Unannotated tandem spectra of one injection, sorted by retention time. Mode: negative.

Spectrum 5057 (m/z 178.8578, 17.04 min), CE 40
mz <- c(69.9986, 70.0020, 83.9754, 90.9969, 92.9942, 108.0565, 111.0037, 115.1049, 116.9194, 130.9914, 131.0106, 134.9868, 135.0445, 143.8637, 151.0758, 158.9887, 159.0049, 161.8847, 162.8926, 178.8577)
abundance <- c(0.006, 0.007, 0.005, 0.013, 0.029, 0.005, 0.007, 0.005, 0.015, 0.021, 0.007, 0.019, 0.006, 0.007, 0.008, 0.005, 0.007, 0.155, 0.086, 1.000)

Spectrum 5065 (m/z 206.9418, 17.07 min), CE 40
mz <- c(68.9941, 79.9559, 92.9943, 116.9946, 118.9918, 139.8913, 143.0490, 148.8999, 160.8853, 161.8849, 162.9822, 164.8947, 166.9916, 171.8811, 174.8602, 186.9986, 206.9427)
abundance <- c(0.022, 0.029, 0.051, 0.061, 0.070, 0.022, 0.071, 0.021, 0.273, 0.035, 0.073, 0.679, 0.053, 0.046, 1.000, 0.057, 0.079)

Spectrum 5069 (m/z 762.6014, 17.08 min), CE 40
mz <- c(61.9869, 464.9270)
abundance <- c(1.000, 0.020)

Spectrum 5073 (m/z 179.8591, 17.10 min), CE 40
mz <- c(67.0849, 70.9892, 135.0555, 136.0390, 136.0754, 144.8704, 147.8914, 179.8584)
abundance <- c(0.006, 0.006, 0.014, 0.008, 0.010, 0.014, 0.009, 1.000)

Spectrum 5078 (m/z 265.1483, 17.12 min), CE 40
mz <- c(79.9558, 96.9587, 128.9948, 176.9955, 178.9916, 216.9888, 224.9978, 244.9847, 265.1482)
abundance <- c(0.024, 1.000, 0.025, 0.025, 0.029, 0.043, 0.022, 0.036, 0.703)

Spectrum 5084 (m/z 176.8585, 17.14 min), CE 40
mz <- c(69.9171, 92.9944, 111.0037, 113.0005, 115.9193, 116.9943, 128.9947, 137.0016, 141.8669, 156.9894, 157.0086, 159.8841, 160.8918, 162.0420, 176.8580)
abundance <- c(0.010, 0.129, 0.006, 0.026, 0.016, 0.015, 0.013, 0.007, 0.020, 0.008, 0.011, 0.129, 0.069, 0.007, 1.000)

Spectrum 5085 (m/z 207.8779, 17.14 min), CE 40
mz <- c(161.8848, 164.8932, 207.8779)
abundance <- c(1.000, 0.024, 0.123)

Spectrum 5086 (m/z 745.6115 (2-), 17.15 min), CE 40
mz <- c(138.8920, 150.4422, 160.7673, 170.3409, 392.8558, 699.6048, 1235.7175)
abundance <- c(0.141, 0.149, 0.163, 0.165, 0.148, 1.000, 0.180)

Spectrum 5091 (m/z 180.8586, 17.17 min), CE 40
mz <- c(68.9941, 79.9558, 92.9921, 132.9894, 136.9824, 140.9950, 160.9849, 161.0011, 163.8871, 164.8949, 180.8583)
abundance <- c(0.015, 0.033, 0.018, 0.008, 0.025, 0.009, 0.009, 0.009, 0.045, 0.024, 1.000)

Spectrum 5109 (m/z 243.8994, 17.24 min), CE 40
mz <- c(61.9869, 115.9194, 119.9225, 151.9119, 159.8929, 197.9059, 243.8998)
abundance <- c(1.000, 0.055, 0.022, 0.021, 0.109, 0.205, 0.183)

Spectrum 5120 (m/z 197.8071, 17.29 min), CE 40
mz <- c(61.9868, 160.8413, 162.8382, 197.8074)
abundance <- c(0.502, 0.341, 1.000, 0.492)

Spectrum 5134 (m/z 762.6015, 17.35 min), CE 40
mz <- c(61.9868, 640.2377)
abundance <- c(1.000, 0.020)

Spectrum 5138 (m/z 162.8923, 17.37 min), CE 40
mz <- c(57.0040, 61.9868, 68.9942, 69.8946, 79.9559, 91.0177, 92.9943, 94.9930, 107.0494, 114.9990, 116.9195, 118.9914, 119.0492, 123.0036, 135.0447, 142.9916, 145.8897, 162.8926)
abundance <- c(0.006, 0.017, 0.017, 0.010, 0.013, 0.015, 0.146, 0.007, 0.005, 0.009, 0.052, 0.037, 0.009, 0.006, 0.006, 0.059, 0.063, 1.000)

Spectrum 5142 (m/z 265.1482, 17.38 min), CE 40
mz <- c(79.9555, 96.9587, 178.9913, 204.9909, 216.9891, 224.9967, 244.9842, 245.0056, 265.1481)
abundance <- c(0.027, 1.000, 0.037, 0.030, 0.040, 0.023, 0.043, 0.025, 0.798)

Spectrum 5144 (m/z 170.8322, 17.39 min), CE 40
mz <- c(59.9883, 61.9867, 68.9942, 82.9925, 92.9942, 102.9987, 104.9945, 120.9892, 142.9916, 150.9996, 156.1788, 170.8324)
abundance <- c(0.031, 0.138, 0.037, 0.057, 0.229, 0.051, 0.421, 0.069, 0.192, 0.061, 0.036, 1.000)

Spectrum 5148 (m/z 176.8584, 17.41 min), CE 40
mz <- c(77.9261, 90.9382, 92.9943, 104.0159, 113.0006, 115.9192, 116.9945, 128.9948, 137.0015, 141.8674, 144.8900, 156.9892, 159.8842, 160.8917, 162.0430, 176.8580)
abundance <- c(0.007, 0.007, 0.129, 0.007, 0.028, 0.013, 0.013, 0.014, 0.010, 0.013, 0.012, 0.008, 0.121, 0.056, 0.008, 1.000)

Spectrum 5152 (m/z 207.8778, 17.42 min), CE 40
mz <- c(161.8847, 164.8945, 176.8577, 207.8776)
abundance <- c(1.000, 0.029, 0.030, 0.119)

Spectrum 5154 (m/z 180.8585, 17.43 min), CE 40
mz <- c(68.9942, 79.9558, 92.9923, 94.9928, 108.9895, 132.9896, 136.9820, 140.9950, 161.0013, 163.8871, 164.8948, 180.8584)
abundance <- c(0.017, 0.033, 0.018, 0.005, 0.008, 0.014, 0.021, 0.007, 0.011, 0.036, 0.013, 1.000)

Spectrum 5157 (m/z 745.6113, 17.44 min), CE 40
mz <- c(61.9869, 98.9397, 124.1487, 127.0517, 153.9537, 377.2143, 528.5629)
abundance <- c(1.000, 0.526, 0.574, 0.575, 0.499, 0.617, 0.523)

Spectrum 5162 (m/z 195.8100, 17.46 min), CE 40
mz <- c(61.9868, 158.8463, 160.8411, 163.8885, 195.8103)
abundance <- c(0.322, 0.025, 1.000, 0.039, 0.347)

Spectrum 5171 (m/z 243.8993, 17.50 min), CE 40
mz <- c(61.9868, 115.9194, 151.9126, 159.8929, 197.9059, 243.8998)
abundance <- c(1.000, 0.062, 0.021, 0.110, 0.190, 0.173)

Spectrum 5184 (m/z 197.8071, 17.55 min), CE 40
mz <- c(61.9868, 160.8412, 162.8382, 197.8074)
abundance <- c(0.471, 0.364, 1.000, 0.459)

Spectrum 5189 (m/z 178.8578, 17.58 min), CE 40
mz <- c(77.0323, 90.9966, 92.9942, 108.8916, 116.9196, 119.9953, 130.9915, 134.9868, 143.8642, 158.9875, 159.0052, 161.8846, 162.8927, 178.8577)
abundance <- c(0.005, 0.016, 0.032, 0.005, 0.011, 0.005, 0.021, 0.012, 0.009, 0.005, 0.009, 0.124, 0.073, 1.000)

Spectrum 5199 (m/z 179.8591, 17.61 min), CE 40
mz <- c(61.9870, 65.9910, 135.0550, 136.0394, 144.8703, 147.8922, 179.8584)
abundance <- c(0.008, 0.006, 0.016, 0.009, 0.008, 0.009, 1.000)

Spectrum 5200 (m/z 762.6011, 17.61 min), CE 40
mz <- c(61.9868, 69.9260)
abundance <- c(1.000, 0.023)

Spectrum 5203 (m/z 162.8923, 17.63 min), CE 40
mz <- c(61.0747, 61.9868, 68.9942, 79.9558, 91.0177, 92.9943, 94.9924, 110.9848, 116.9195, 118.9913, 119.0130, 119.0490, 142.9917, 145.8895, 162.8926)
abundance <- c(0.006, 0.019, 0.014, 0.014, 0.012, 0.148, 0.010, 0.006, 0.054, 0.030, 0.009, 0.006, 0.079, 0.074, 1.000)

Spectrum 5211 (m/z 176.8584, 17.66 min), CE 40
mz <- c(69.0508, 92.9942, 113.0005, 115.8384, 115.9193, 128.9944, 141.8669, 156.9906, 157.0076, 159.8838, 160.8921, 169.8557, 176.8579)
abundance <- c(0.007, 0.127, 0.041, 0.007, 0.025, 0.015, 0.014, 0.011, 0.011, 0.115, 0.053, 0.007, 1.000)

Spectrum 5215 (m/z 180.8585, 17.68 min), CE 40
mz <- c(68.9941, 79.9558, 92.9923, 94.9922, 104.9943, 108.9890, 132.9894, 136.9826, 140.9951, 160.9847, 161.0012, 163.8866, 164.8950, 180.8583)
abundance <- c(0.015, 0.033, 0.018, 0.008, 0.005, 0.005, 0.011, 0.020, 0.007, 0.011, 0.013, 0.037, 0.017, 1.000)

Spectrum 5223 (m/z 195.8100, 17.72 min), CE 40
mz <- c(61.9868, 160.8411, 163.8884, 195.8104)
abundance <- c(0.272, 1.000, 0.027, 0.350)

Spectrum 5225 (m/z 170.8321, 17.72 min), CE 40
mz <- c(61.9867, 68.9942, 73.0068, 92.9943, 102.9986, 104.9944, 120.9896, 124.8934, 130.9937, 142.9915, 151.0002, 170.8324)
abundance <- c(0.065, 0.041, 0.029, 0.209, 0.062, 0.338, 0.080, 0.034, 0.042, 0.182, 0.089, 1.000)

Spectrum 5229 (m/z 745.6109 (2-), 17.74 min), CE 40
mz <- c(154.7407, 196.1788, 268.9998, 598.7935, 618.8045, 699.6041, 700.2828, 745.6099, 1026.2216)
abundance <- c(0.154, 0.145, 0.164, 0.155, 0.166, 1.000, 0.221, 0.231, 0.166)

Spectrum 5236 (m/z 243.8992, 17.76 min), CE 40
mz <- c(61.9868, 115.9194, 119.9225, 151.9123, 159.8929, 197.9059, 243.8999)
abundance <- c(1.000, 0.077, 0.022, 0.025, 0.110, 0.207, 0.188)

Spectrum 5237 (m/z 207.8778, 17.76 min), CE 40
mz <- c(161.8847, 164.8944, 207.8780)
abundance <- c(1.000, 0.026, 0.152)

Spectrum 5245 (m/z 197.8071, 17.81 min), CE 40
mz <- c(61.9868, 160.8412, 162.8382, 197.8074)
abundance <- c(0.391, 0.367, 1.000, 0.458)

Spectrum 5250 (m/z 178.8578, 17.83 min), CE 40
mz <- c(90.9971, 92.9945, 111.0038, 116.9192, 128.9946, 130.9914, 134.9867, 143.8636, 151.0753, 159.0052, 161.8845, 162.8926, 178.8577)
abundance <- c(0.009, 0.031, 0.008, 0.011, 0.007, 0.015, 0.009, 0.006, 0.006, 0.011, 0.131, 0.077, 1.000)

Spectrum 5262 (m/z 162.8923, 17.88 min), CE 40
mz <- c(61.9868, 68.9943, 75.0022, 79.9559, 91.0177, 92.9942, 94.9925, 101.0236, 116.9193, 118.9912, 119.0127, 119.0491, 142.9917, 143.0098, 145.8895, 162.8926)
abundance <- c(0.029, 0.021, 0.005, 0.012, 0.012, 0.168, 0.009, 0.006, 0.059, 0.034, 0.010, 0.014, 0.082, 0.011, 0.075, 1.000)

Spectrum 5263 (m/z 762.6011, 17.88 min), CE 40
mz <- c(61.9868)
abundance <- c(1.000)

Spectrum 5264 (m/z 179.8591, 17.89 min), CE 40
mz <- c(69.9279, 70.9946, 79.0526, 108.0439, 135.0550, 136.0754, 147.8917, 179.8584)
abundance <- c(0.015, 0.007, 0.008, 0.008, 0.016, 0.010, 0.014, 1.000)

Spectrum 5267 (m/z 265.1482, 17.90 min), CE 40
mz <- c(96.9587, 178.9913, 204.9906, 216.9892, 244.9844, 245.0050, 265.1481)
abundance <- c(1.000, 0.031, 0.024, 0.040, 0.026, 0.023, 0.730)

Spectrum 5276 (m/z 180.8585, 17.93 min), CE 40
mz <- c(68.9943, 79.9558, 92.9927, 94.9925, 132.9894, 136.9828, 140.9949, 160.9856, 161.0013, 163.8868, 164.8945, 180.8583)
abundance <- c(0.015, 0.038, 0.011, 0.006, 0.014, 0.017, 0.011, 0.008, 0.011, 0.033, 0.018, 1.000)

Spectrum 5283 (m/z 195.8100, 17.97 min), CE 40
mz <- c(61.9868, 160.8411, 163.8887, 195.8103)
abundance <- c(0.259, 1.000, 0.022, 0.348)

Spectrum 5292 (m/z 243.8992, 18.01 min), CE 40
mz <- c(61.9868, 115.9194, 159.8930, 197.9058, 243.8995)
abundance <- c(1.000, 0.088, 0.118, 0.208, 0.165)

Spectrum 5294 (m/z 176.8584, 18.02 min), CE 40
mz <- c(50.9033, 75.0494, 92.9942, 113.0006, 116.9944, 124.9682, 128.9941, 133.0282, 137.0005, 141.8666, 144.8899, 156.9898, 159.8839, 160.8919, 176.8579)
abundance <- c(0.007, 0.007, 0.133, 0.029, 0.010, 0.007, 0.011, 0.008, 0.007, 0.016, 0.009, 0.011, 0.120, 0.053, 1.000)

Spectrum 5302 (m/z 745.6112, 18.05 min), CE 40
mz <- c(61.9868, 111.9789, 206.2182, 376.1341, 385.0875, 407.3973, 699.6042)
abundance <- c(1.000, 0.349, 0.426, 0.341, 0.437, 0.326, 0.482)

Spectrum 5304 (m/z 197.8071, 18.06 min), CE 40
mz <- c(61.9868, 160.8411, 162.8382, 197.8074)
abundance <- c(0.352, 0.368, 1.000, 0.512)

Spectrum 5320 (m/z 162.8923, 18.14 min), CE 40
mz <- c(61.9868, 68.0218, 68.9941, 79.9559, 91.0173, 92.9943, 114.9992, 116.9196, 118.9913, 119.0489, 142.9915, 145.8896, 162.8925)
abundance <- c(0.037, 0.008, 0.026, 0.020, 0.019, 0.189, 0.010, 0.062, 0.042, 0.017, 0.087, 0.075, 1.000)

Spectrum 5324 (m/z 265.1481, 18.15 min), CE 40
mz <- c(79.9557, 96.9586, 176.9953, 216.9890, 244.9841, 265.1480)
abundance <- c(0.025, 1.000, 0.024, 0.039, 0.043, 0.691)

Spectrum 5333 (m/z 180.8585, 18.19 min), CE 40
mz <- c(68.9943, 79.9559, 92.9925, 104.9940, 132.9894, 136.9822, 140.9954, 160.9845, 161.0004, 163.8867, 164.8947, 180.8584)
abundance <- c(0.014, 0.040, 0.016, 0.005, 0.012, 0.016, 0.009, 0.012, 0.017, 0.032, 0.020, 1.000)

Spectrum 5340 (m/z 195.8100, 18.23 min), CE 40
mz <- c(61.9869, 160.8412, 163.8882, 195.8104)
abundance <- c(0.199, 1.000, 0.020, 0.347)

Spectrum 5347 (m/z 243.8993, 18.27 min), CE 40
mz <- c(61.9868, 115.9195, 151.9127, 159.8929, 197.9059, 200.0912, 200.8506, 243.8999)
abundance <- c(1.000, 0.073, 0.025, 0.141, 0.203, 0.026, 0.024, 0.188)

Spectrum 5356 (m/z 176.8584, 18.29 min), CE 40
mz <- c(92.9943, 98.0094, 109.0180, 113.0006, 115.9192, 116.9941, 141.8668, 144.8891, 156.9902, 159.8842, 160.8916, 176.8580)
abundance <- c(0.130, 0.007, 0.006, 0.027, 0.016, 0.010, 0.012, 0.010, 0.016, 0.095, 0.052, 1.000)

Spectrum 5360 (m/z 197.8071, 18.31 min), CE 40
mz <- c(61.9868, 160.8412, 162.8382, 197.8074)
abundance <- c(0.275, 0.378, 1.000, 0.478)

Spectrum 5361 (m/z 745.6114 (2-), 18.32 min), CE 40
mz <- c(186.4113, 276.4849, 325.1859, 375.8503, 641.0721, 692.9401, 699.6088, 745.6037, 757.2662, 831.7880, 842.0285, 926.4337, 1075.9072, 1221.0084, 1297.6455, 1421.7882)
abundance <- c(0.109, 0.114, 0.151, 0.120, 0.126, 0.125, 1.000, 0.139, 0.131, 0.133, 0.135, 0.131, 0.136, 0.146, 0.142, 0.155)

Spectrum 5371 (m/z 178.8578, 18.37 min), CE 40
mz <- c(92.9943, 108.9892, 111.0039, 116.9198, 118.9933, 121.0279, 130.9913, 134.9866, 138.9991, 143.8637, 158.9873, 159.0052, 161.8848, 162.8927, 178.8577)
abundance <- c(0.032, 0.008, 0.007, 0.007, 0.007, 0.007, 0.016, 0.006, 0.006, 0.007, 0.007, 0.010, 0.111, 0.056, 1.000)

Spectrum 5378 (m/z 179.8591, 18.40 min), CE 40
mz <- c(58.9082, 65.8970, 73.0447, 96.8905, 135.0550, 136.0394, 136.0755, 138.0185, 144.8708, 147.8918, 179.8584)
abundance <- c(0.007, 0.007, 0.007, 0.007, 0.011, 0.009, 0.013, 0.009, 0.013, 0.012, 1.000)

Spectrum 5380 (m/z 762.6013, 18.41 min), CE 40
mz <- c(61.9868)
abundance <- c(1.000)

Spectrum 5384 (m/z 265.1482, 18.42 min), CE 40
mz <- c(79.9560, 96.9587, 216.9893, 224.9979, 244.9840, 265.1480)
abundance <- c(0.026, 1.000, 0.039, 0.024, 0.032, 0.729)

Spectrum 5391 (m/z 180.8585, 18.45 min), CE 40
mz <- c(68.9942, 79.9559, 92.9922, 94.9924, 132.9892, 136.9826, 140.9949, 160.9843, 161.0010, 163.8868, 164.8947, 180.8583)
abundance <- c(0.016, 0.048, 0.008, 0.007, 0.012, 0.014, 0.014, 0.008, 0.014, 0.031, 0.018, 1.000)

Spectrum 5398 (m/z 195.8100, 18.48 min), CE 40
mz <- c(61.9868, 160.8412, 195.8104)
abundance <- c(0.138, 1.000, 0.347)

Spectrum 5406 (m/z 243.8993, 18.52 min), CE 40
mz <- c(61.9868, 115.9193, 119.9225, 151.9128, 159.8930, 197.9059, 200.0907, 243.8999)
abundance <- c(1.000, 0.102, 0.023, 0.022, 0.144, 0.195, 0.026, 0.180)

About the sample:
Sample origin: Mus musculus
Acquired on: Thermo Q Exactive Plus Orbitrap
Treatment: sham surgery (control)
Method: negative ion mode, reversed phase C18
Material: heart
Genotype: Fgf21 floxed control (wild type)
Time: 8 weeks post-surgery
Sample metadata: sample source: Heart
Study: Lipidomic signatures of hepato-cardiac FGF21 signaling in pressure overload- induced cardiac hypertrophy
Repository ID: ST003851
